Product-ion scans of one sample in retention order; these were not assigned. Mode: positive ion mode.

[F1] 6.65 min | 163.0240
m/z,intensité
113.0350,47
113.0424,22
123.0090,22
137.0396,100
138.0466,26
147.0276,20
148.0435,17
161.0383,43

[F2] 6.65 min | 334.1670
m/z,intensité
95.0558,15
121.1067,14
124.1199,14
135.1195,15
145.1019,18
149.0250,100
149.1353,14
161.0631,21
173.1460,16
185.1377,16
195.1174,23
196.0872,14
197.1325,23
198.0210,16
206.0199,19
235.1085,29
252.0711,18
253.1197,50
263.1599,22
275.1657,16
317.1533,15
317.1837,15

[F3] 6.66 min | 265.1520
m/z,intensité
121.0288,6
149.0251,11
181.0926,5
194.0971,100
195.1035,80
196.1079,7
208.1142,25
209.1173,11
222.1300,6
223.1355,4
250.1599,6

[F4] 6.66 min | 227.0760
m/z,intensité
128.0636,34
129.0653,25
141.0694,46
143.0888,26
153.0654,19
155.0844,27
155.0913,24
156.0939,39
165.0652,34
166.0762,40
169.0644,28
179.0980,18
184.0894,26
197.0576,20
197.1017,32
198.0989,26
199.0829,18
199.1169,30
209.0970,60
212.0833,100
213.0874,25
227.0734,20

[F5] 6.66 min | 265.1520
m/z,intensité
121.0310,5
149.0234,7
182.0943,4
193.0940,5
194.0975,100
195.1042,80
196.1149,12
208.1061,9
208.1167,30
209.1165,14
209.1278,6
222.1257,5
223.1351,6
235.1131,5
250.1402,5
250.1649,8

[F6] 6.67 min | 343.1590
m/z,intensité
109.1089,5
156.0009,4
176.1301,4
209.0803,5
219.0954,5
225.1216,5
227.0781,6
237.0991,5
299.1696,5
301.1832,4
302.2465,5
303.1665,100
303.1781,42
334.7043,14

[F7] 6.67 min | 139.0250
m/z,intensité
56.9437,6
56.9673,8
63.0244,6
74.0149,6
75.0251,7
80.0552,7
83.9949,9
87.0252,28
89.0383,29
98.0104,6
98.0174,6
98.9622,7
99.0039,6
99.0078,17
99.0173,28
112.0323,6
113.0365,61
113.0445,100
115.0551,6
124.0492,8
137.0403,6

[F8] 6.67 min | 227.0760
m/z,intensité
129.0696,19
129.0784,27
141.0691,63
142.0752,19
142.0834,40
153.0742,25
156.0913,26
156.1015,41
157.0987,27
165.0697,34
166.0788,48
171.0807,20
181.1045,44
182.0760,37
184.0903,61
186.0928,17
187.0505,20
198.1046,56
209.0949,57
209.1048,24
212.0824,100
212.0971,48

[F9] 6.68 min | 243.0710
m/z,intensité
129.0700,24
141.0682,30
141.0784,14
142.0726,12
143.0496,12
143.0547,6
153.0676,12
153.0763,6
154.0776,44
154.0888,12
155.0891,9
169.1008,15
178.0787,51
179.0848,100
179.0999,17
182.0708,17
182.0829,24
197.0977,26
207.0794,22
213.0967,13
225.0934,85
226.0976,10

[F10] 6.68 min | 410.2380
m/z,intensité
141.0788,31
184.1621,45
186.9874,46
205.0005,75
205.0174,35
209.1624,30
225.0596,38
277.1041,100
284.1024,29
310.1797,51
328.2009,40
329.1784,51
331.1883,66
363.2682,34
365.1398,29
366.1221,31
369.1371,29
369.1565,59
392.2563,77
392.2734,46
393.2998,83
397.2357,35

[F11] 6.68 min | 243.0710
m/z,intensité
115.0634,10
128.0664,11
129.0706,20
141.0703,66
142.0798,11
152.0632,16
153.0724,21
154.0760,21
154.0841,15
155.0789,12
169.0999,14
178.0801,88
179.0863,100
186.1237,17
187.1548,11
197.0927,16
197.1035,13
207.0747,19
207.0851,44
212.0899,10
225.0917,88
226.0966,23

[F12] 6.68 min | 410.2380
m/z,intensité
83.0866,63
100.1172,51
107.0337,74
112.1149,80
125.0281,100
148.1307,48
152.1394,49
155.0952,62
166.1195,68
179.0694,43
196.1320,46
199.1195,51
207.0605,45
210.1511,85
266.2073,55
276.7333,77
281.0520,45
325.0047,57
366.2662,46
382.2845,57
393.2286,55
397.3175,58

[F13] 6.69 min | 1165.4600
m/z,intensité
198.9933,9
281.0676,8
363.1456,29
363.1589,11
380.1738,100
385.1292,73
386.1336,8
407.1111,17
747.2772,15
769.2520,32
777.7497,16
777.7842,9
778.2529,15
778.7611,12
785.7112,9
786.2218,25
787.2165,10
788.2235,25
791.2357,22
977.2841,14
1153.3702,15
1154.3740,8

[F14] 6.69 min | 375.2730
m/z,intensité
193.1329,29
211.1423,27
211.1561,8
293.2232,100
294.2261,14

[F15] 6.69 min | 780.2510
m/z,intensité
407.1135,7
434.8925,4
434.9204,100
435.9164,9
451.8996,5
452.8928,6
516.9955,73
517.9997,11
599.0796,55
600.0980,4
681.1598,7

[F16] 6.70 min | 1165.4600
m/z,intensité
198.9924,11
281.0699,14
363.1481,35
380.1748,100
381.1793,14
385.1305,98
386.1330,12
407.1142,28
747.2743,26
769.2509,29
770.2522,17
777.7467,31
777.7726,13
778.2564,26
785.7197,10
786.2141,26
787.2225,16
788.2216,27
791.2359,26
792.2314,9
977.2773,16
1153.3727,19

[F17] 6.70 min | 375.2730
m/z,intensité
193.1289,14
193.1400,27
211.1447,40
275.2146,6
293.2239,100
294.2271,13

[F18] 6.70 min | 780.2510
m/z,intensité
133.0920,4
220.9729,5
407.1133,5
434.9231,100
435.9182,6
451.8830,7
452.8951,6
516.9987,75
518.0049,15
599.0774,49
600.0842,8
681.1473,7
681.1744,5

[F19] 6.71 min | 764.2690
m/z,intensité
416.9047,4
418.9438,100
419.9482,15
434.9212,23
435.9243,9
436.9111,9
501.0244,93
502.0075,8
502.0288,11
517.0023,6
518.0219,6
583.1027,61
584.0988,11
665.1652,5
665.1863,6

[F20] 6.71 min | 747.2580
m/z,intensité
220.9740,100
303.0505,83
303.0720,5
314.1786,4
385.1328,76
386.1354,11
418.9408,33
419.9522,5
540.7875,8
739.9934,4
747.2593,8

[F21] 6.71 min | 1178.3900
m/z,intensité
297.1990,10
361.9385,15
423.0905,24
424.0968,14
630.2103,8
792.2493,9
799.2116,72
799.2364,50
799.7241,100
800.2142,55
800.2435,13
800.7211,17
801.1964,20
803.1967,13
980.7882,10
988.2433,15
988.7547,19
988.7897,41
989.2763,18
1064.0024,10
1153.4047,8
1175.3547,12

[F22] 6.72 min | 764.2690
m/z,intensité
400.9304,5
407.1190,7
418.9436,100
419.9482,19
434.9220,30
435.9140,5
435.9359,7
436.9135,5
436.9305,6
501.0135,36
501.0373,44
502.0249,40
502.0477,5
516.9977,9
518.1567,6
583.1041,48
584.0987,11
584.1140,10
599.0845,4
665.1653,5
666.1771,4

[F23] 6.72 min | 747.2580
m/z,intensité
202.9664,9
220.9731,100
221.9816,4
303.0534,95
304.0461,7
304.0602,20
365.1798,5
385.1299,88
386.1307,8
407.1118,7
416.1642,5
418.9428,40
418.9647,7
419.9363,7
419.9529,5
501.0258,4
567.8588,13
585.1111,5
627.4058,5
665.1581,4
747.2629,5

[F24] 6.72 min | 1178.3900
m/z,intensité
380.1864,21
423.0871,53
425.0834,21
656.1298,19
799.2094,94
799.2414,61
799.7191,77
799.7463,100
800.1824,22
800.2239,84
800.7150,67
801.2030,18
801.2271,28
802.2016,21
804.2009,20
980.2949,19
989.2792,62
989.3063,21
989.7712,26
990.2925,24
1057.5284,19
1175.3618,38

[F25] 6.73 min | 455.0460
m/z,intensité
98.0738,23
201.0907,14
213.0918,100
214.0970,12
224.9771,5
230.0938,31
231.1030,50

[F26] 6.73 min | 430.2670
m/z,intensité
100.1132,100
101.1175,4
114.0920,4
149.0251,48
155.1364,4
207.0616,16
238.1591,4
327.2809,4
373.2652,6
413.2580,7

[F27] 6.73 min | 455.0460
m/z,intensité
98.0736,18
201.0925,17
213.0912,100
214.0953,11
224.9788,7
230.0943,28
231.1016,49

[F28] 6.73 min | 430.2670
m/z,intensité
100.1133,100
114.0917,11
149.0235,45
163.1166,5
184.1807,4
196.1706,6
207.0598,6
207.0677,5
207.0831,4
247.1575,4
266.2199,7
276.7284,5
297.0318,9
297.0516,7
298.1268,5
324.2487,5
333.7693,5
348.2563,4
356.7164,4
373.2594,9
389.1601,5
413.2483,13

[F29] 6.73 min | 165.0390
m/z,intensité
79.0558,11
82.0201,19
88.0269,31
89.0363,11
91.0492,12
91.0610,35
93.0682,12
107.0829,12
113.0284,14
113.0363,28
115.0524,100
124.0891,14
135.0833,15
139.0445,22
139.0538,89
140.0492,23
147.0848,22
163.0023,12
163.0599,37
163.1225,12

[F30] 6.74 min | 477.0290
m/z,intensité
171.0654,5
252.0750,20
252.0840,5
254.0900,6
255.1877,4
265.0824,8
265.0915,10
279.1054,6
294.2866,5
349.1421,34
350.1479,100
351.1566,20

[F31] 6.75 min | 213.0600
m/z,intensité
90.9048,20
127.0583,18
129.0685,12
129.0778,22
141.0694,26
142.0777,53
145.0971,12
152.0665,54
153.0753,35
156.0990,11
165.0711,18
167.0868,15
169.0657,37
169.1030,12
172.0747,11
181.0674,27
197.0586,31
197.0749,12
198.0676,100
198.1065,12
199.0773,24
211.0777,20

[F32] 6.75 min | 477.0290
m/z,intensité
120.0542,5
163.1156,7
171.0708,7
251.0649,5
252.0748,10
265.0848,11
279.1030,5
294.2762,4
349.1397,7
350.1488,100
350.1744,4
351.1474,14

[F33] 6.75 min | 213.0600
m/z,intensité
90.9047,11
127.0606,7
129.0723,17
131.9325,6
141.0689,11
141.0780,17
142.0799,14
143.0841,7
145.1023,8
152.0674,7
155.0482,7
158.0665,6
165.0695,8
167.0856,16
169.0639,8
170.0682,16
172.0846,8
186.0948,6
197.0635,6
198.0683,100
198.0993,6
199.0720,28

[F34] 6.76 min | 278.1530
m/z,intensité
201.0470,72
207.1025,8
222.1279,100
223.1318,13

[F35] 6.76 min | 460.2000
m/z,intensité
260.0834,5
362.2452,18
362.2584,10
363.2534,9
398.2241,29
399.2301,11
414.2160,4
415.2178,6
419.2593,4
442.2182,100
443.2186,36

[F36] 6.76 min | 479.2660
m/z,intensité
133.0888,13
152.0374,16
166.1384,17
188.0383,20
189.0688,16
207.0652,15
208.1147,24
238.1372,17
238.2201,31
276.1716,15
277.1839,100
278.1989,25
319.1690,18
330.2071,16
342.0188,15
395.1895,15
397.2114,15
397.2279,18
398.2098,16
409.2137,40
409.2297,19
417.1935,28

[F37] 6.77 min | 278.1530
m/z,intensité
201.0466,100
222.1275,62
223.1290,7

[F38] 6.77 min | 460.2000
m/z,intensité
362.2483,13
369.1355,4
375.1479,5
375.1640,5
398.2252,42
398.2436,7
399.2185,7
399.2343,4
414.2184,9
442.2144,100
443.1977,5
443.2205,12
443.2366,6

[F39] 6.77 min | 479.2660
m/z,intensité
93.0764,58
114.0673,50
149.0237,100
173.1362,69
195.1102,54
200.0948,37
206.0427,88
207.0600,97
208.1119,51
238.2313,41
259.1731,64
277.1797,50
283.2487,37
305.2664,42
317.2356,37
325.1588,46
362.1759,37
397.2112,38
416.2089,39
417.2982,38
436.2772,41
461.1865,37

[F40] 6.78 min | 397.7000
m/z,intensité
93.0712,18
99.0496,16
114.0938,38
121.0598,26
121.0669,100
133.0873,16
147.0784,20
147.0955,17
165.0991,17
171.0529,13
171.0762,23
189.0553,19
233.0706,23
265.2365,17
277.0963,15
297.2005,21
331.1653,13
355.1916,33
356.2040,17
357.1871,13
380.3400,21
397.6989,52

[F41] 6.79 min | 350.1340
m/z,intensité
85.0676,52
99.0523,64
123.0466,67
137.0622,57
147.0855,59
149.0310,62
177.0974,37
194.0811,40
221.1187,61
245.1069,41
249.1462,45
252.1295,49
280.2085,77
281.2134,57
293.1895,40
295.1697,37
303.1414,42
309.1093,49
309.1341,100
333.1094,47
335.1811,65
344.3218,76

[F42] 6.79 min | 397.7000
m/z,intensité
89.0618,25
109.1024,17
114.0963,17
119.0501,13
121.0663,100
133.0850,28
165.0930,9
175.0449,11
177.1205,23
189.0531,33
202.1208,9
203.9333,9
217.0942,11
221.1310,10
233.0713,11
281.2020,18
312.2123,15
355.1765,10
356.1763,17
356.1963,25
357.1994,12
381.2951,23

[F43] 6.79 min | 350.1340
m/z,intensité
97.0648,31
109.1016,21
119.0359,21
121.1117,23
123.0871,23
131.0882,28
135.0853,21
137.0662,28
145.0649,45
166.0572,27
204.1161,21
207.1048,30
210.1340,39
211.1105,24
233.1339,23
239.1418,26
247.1312,42
249.1591,48
252.1688,29
263.1132,23
280.1974,49
280.2114,100

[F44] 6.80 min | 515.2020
m/z,intensité
353.1713,100
354.1749,15

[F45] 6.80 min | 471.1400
m/z,intensité
149.0229,100
150.0289,8
189.0566,6
207.0653,51
265.1074,38
266.1096,5

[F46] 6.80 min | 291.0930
m/z,intensité
77.0382,8
105.0339,100
173.0610,30
185.0954,12

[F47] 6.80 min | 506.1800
m/z,intensité
149.0229,52
207.0653,46
265.1080,100
266.1097,10

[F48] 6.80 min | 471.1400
m/z,intensité
149.0234,100
150.0267,5
189.0632,6
207.0660,65
265.1065,40

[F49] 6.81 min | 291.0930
m/z,intensité
105.0331,100
173.0600,21
185.0978,21
273.0607,5

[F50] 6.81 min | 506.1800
m/z,intensité
149.0243,52
150.0255,4
207.0661,45
265.1077,100
266.1096,12

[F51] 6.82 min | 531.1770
m/z,intensité
115.0797,16
176.1213,8
184.1786,8
248.2153,6
257.1145,10
265.0323,14
285.1506,7
295.1641,7
313.1842,6
325.1865,12
336.0880,13
369.1468,100
370.1441,27
370.1660,8
391.3186,6
422.3280,7
424.3212,7
428.2213,6
438.3870,6
451.3124,6
496.4369,6
513.8329,13

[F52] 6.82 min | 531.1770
m/z,intensité
114.0946,21
114.1019,20
165.0935,11
207.0631,27
259.1118,15
275.7102,26
295.1787,12
297.2589,28
303.2504,37
328.1826,18
369.1450,100
369.1637,39
370.1390,11
410.3343,14
424.3246,25
432.3220,13
432.3485,11
440.3651,29
455.8876,21
464.6830,22
490.2278,14
513.1741,20

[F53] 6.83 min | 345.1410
m/z,intensité
185.0988,13
197.0976,18
213.0892,56
215.1095,24
223.1121,20
224.1241,9
225.0921,51
225.1319,15
235.1502,14
238.1352,29
239.1086,11
240.1121,11
241.0864,87
242.0935,9
253.0924,20
253.1571,100
254.1618,9
263.1383,16
263.1499,20
269.1561,20
281.1541,49
299.1823,13

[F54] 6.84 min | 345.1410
m/z,intensité
183.1221,18
201.0906,13
213.0919,75
213.1005,28
215.1066,19
223.1149,17
223.1573,14
224.1194,15
225.0948,67
225.1315,18
235.1484,32
238.1376,21
241.0873,100
242.0866,21
251.1382,13
253.0871,12
253.1543,56
253.1647,59
254.1653,21
263.1443,45
269.1500,22
281.1553,49

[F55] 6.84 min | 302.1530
m/z,intensité
91.0537,8
117.0766,9
130.0842,14
145.0992,15
160.0815,21
160.1212,11
160.1295,10
172.1227,13
183.1227,20
184.0790,11
187.0743,20
187.0874,25
188.0897,9
204.1764,100
206.0884,12
213.0926,22
227.1047,10
228.1119,12
228.1563,10
267.2097,9
284.1141,19
284.2096,10

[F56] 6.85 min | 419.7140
m/z,intensité
77.0389,12
89.0564,16
89.0625,51
91.0529,10
93.0717,35
107.0830,9
121.0661,100
122.0718,10
133.0866,48
144.0742,20
147.0820,18
165.0877,8
166.0898,9
177.1104,14
207.0664,14
222.1572,10
259.2370,8
280.2065,16
291.1304,9
297.1516,10
375.1839,8
384.2043,8

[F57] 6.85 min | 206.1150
m/z,intensité
79.0566,6
84.9607,7
91.0512,8
91.0589,9
93.0410,6
105.0687,10
121.0271,43
121.0359,7
122.1005,5
123.1095,4
133.1009,5
143.0885,6
145.0987,5
149.0243,100
161.1350,5
165.0675,5
178.0770,8
179.0812,4
191.0712,14
191.0897,10
192.0931,11
204.1370,12

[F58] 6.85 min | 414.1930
m/z,intensité
149.0218,25
150.0363,30
280.2097,92
297.0423,25
298.0406,35
350.2468,100
356.0840,28

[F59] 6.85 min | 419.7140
m/z,intensité
89.0603,38
90.0702,7
91.0533,12
93.0686,16
93.0757,13
97.1055,8
99.0451,16
99.0527,13
114.0930,15
119.0860,7
121.0646,100
121.0739,25
122.0690,8
133.0854,15
133.0939,14
148.0847,8
166.1264,9
207.0672,10
221.1395,9
277.2153,11
379.1827,7
419.7119,18

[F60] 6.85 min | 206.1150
m/z,intensité
65.0389,8
91.0535,5
93.0314,6
95.0857,4
105.0652,8
105.0720,7
107.0582,4
119.0910,4
121.0290,63
146.9259,4
147.1178,4
149.0205,50
149.0266,100
159.0838,5
161.1086,4
184.1188,4
189.0587,4
189.0720,5
191.0880,7
192.1030,4
204.0836,5
204.0930,9

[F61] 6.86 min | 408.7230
m/z,intensité
91.0539,4
93.0773,9
95.0890,4
103.0418,6
121.0643,9
121.0724,6
124.0795,5
133.0892,7
167.0523,5
211.1094,8
242.0950,5
310.2005,5
339.1547,21
367.1538,4
368.1542,6
369.1663,100

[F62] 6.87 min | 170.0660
m/z,intensité
92.0493,19
93.0578,100
94.0606,5
128.0601,10
141.0707,7
152.0593,10
153.0714,4

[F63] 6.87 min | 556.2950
m/z,intensité
119.0968,5
133.0904,9
149.0206,5
193.1011,4
210.0667,4
225.1734,5
232.0930,5
232.1061,4
278.1410,5
280.2055,100
281.2087,20
281.2215,5
338.7406,5
368.1730,4
411.0426,12
424.2147,5
436.3223,4
456.2925,5
469.0793,43
470.0757,8
521.2894,5

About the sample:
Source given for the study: cover crops
Preparation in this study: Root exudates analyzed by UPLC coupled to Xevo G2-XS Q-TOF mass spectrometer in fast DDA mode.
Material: root exudate
Data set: CoverCrop RootExudates LCMS/MS DDA
